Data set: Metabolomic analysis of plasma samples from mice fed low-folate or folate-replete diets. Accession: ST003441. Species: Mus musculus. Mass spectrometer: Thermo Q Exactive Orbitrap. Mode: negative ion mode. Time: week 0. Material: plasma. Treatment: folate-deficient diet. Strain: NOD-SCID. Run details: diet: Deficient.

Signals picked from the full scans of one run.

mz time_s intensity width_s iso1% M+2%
465.100 293 6.3e4 11 - -
235.073 293 5.0e4 15 - -
156.103 294 8.7e4 18 - -
462.174 294 5.7e4 12 - -
188.057 294 5.4e4 25 - -
164.003 294 4.9e4 22 - -
296.101 294 4.5e4 25 - -
227.129 295 8.0e4 58 - -
425.014 297 1.2e5 19 20 -
112.023 297 6.4e4 18 - -
495.118 297 5.8e4 13 - -
254.073 297 4.7e4 14 - -
351.133 299 1.7e5 24 26 -
306.058 299 9.5e4 21 - -
269.078 299 6.4e4 16 - -
279.039 300 1.4e5 22 - -
147.067 300 1.1e5 25 - -
164.080 300 9.7e4 4 - -
204.064 300 9.6e4 19 - -
123.902 301 5.3e5 149 - -
84.951 301 5.1e5 11 - -
418.169 301 3.2e5 19 - -
265.045 301 1.1e5 18 - -
375.160 301 7.3e4 26 - -
167.018 301 4.1e4 11 - -
256.920 301 4.1e4 8 - -
410.088 302 2.1e5 16 29 -
409.146 302 1.4e5 18 - -
201.089 302 1.2e5 31 - -
188.987 302 8.7e4 18 - -
208.062 302 4.4e4 28 - -
173.096 303 5.3e5 18 - -
156.076 303 2.8e5 18 - -
329.040 303 9.9e4 13 - -
281.036 303 5.7e4 21 - -
454.151 303 4.8e4 16 - -
361.161 304 1.1e5 24 - -
165.069 304 7.3e4 16 - -
214.092 304 4.7e4 22 - -
221.006 304 4.5e4 39 - -
331.037 304 4.4e4 9 - -
410.158 307 2.2e5 14 25 -
425.121 307 1.9e5 13 23 -
135.045 307 1.6e5 18 - -
206.997 307 6.6e4 15 - -
427.030 307 5.2e4 13 - -
84.009 308 8.5e4 18 - -
144.067 308 6.5e4 26 - -
427.137 308 5.9e4 15 - -
233.093 308 4.1e4 18 - -
338.038 309 4.1e5 34 12 -
348.065 309 1.8e5 32 - -
174.041 309 9.6e4 19 - -
420.185 309 8.8e4 15 - -
267.060 309 8.3e4 17 - -
187.867 309 5.4e4 34 - -
163.041 310 1.4e5 18 - -
264.001 310 9.6e4 15 - -
181.048 310 5.4e4 15 - -
513.137 312 6.9e4 18 - -
190.073 312 6.7e4 30 - -
210.045 312 5.2e4 19 - -
281.055 312 4.2e4 15 - -
283.142 313 1.3e5 37 - -
619.053 313 4.4e4 25 - -
515.153 313 4.4e4 11 - -
167.035 313 4.2e4 27 - -
263.023 314 3.5e5 18 12 -
355.017 314 1.1e5 17 - -
353.035 315 3.6e5 41 - -
300.157 315 5.1e4 41 - -
89.025 316 4.9e5 201 - -
326.125 316 8.6e4 32 - -
285.800 316 7.2e4 58 - -
135.067 317 5.7e4 15 - -
312.073 317 5.5e4 22 - -
619.303 317 4.7e4 31 - -
376.072 317 4.1e4 26 - -
142.051 319 1.7e5 27 - -
117.037 319 1.3e5 18 - -
185.869 319 4.7e4 43 - -
132.997 319 4.2e4 13 - -
326.089 320 7.9e4 20 - -
71.014 321 1.0e5 14 - -
226.084 323 2.3e5 19 - -
133.051 323 2.0e5 28 - -
443.033 323 1.4e5 18 22 -
254.123 323 1.0e5 20 - -
175.025 323 5.8e4 28 - -
232.930 323 4.5e4 17 - -
223.964 325 4.8e4 14 - -
244.119 325 4.4e4 51 - -
122.968 325 4.3e4 161 - -
157.014 326 7.2e4 17 - -
467.142 327 4.1e4 21 - -
154.948 328 4.0e5 44 - -
232.925 328 1.4e5 47 - -
386.194 328 7.9e4 37 - -
358.881 328 5.0e4 28 - -
125.900 329 2.4e5 84 - -
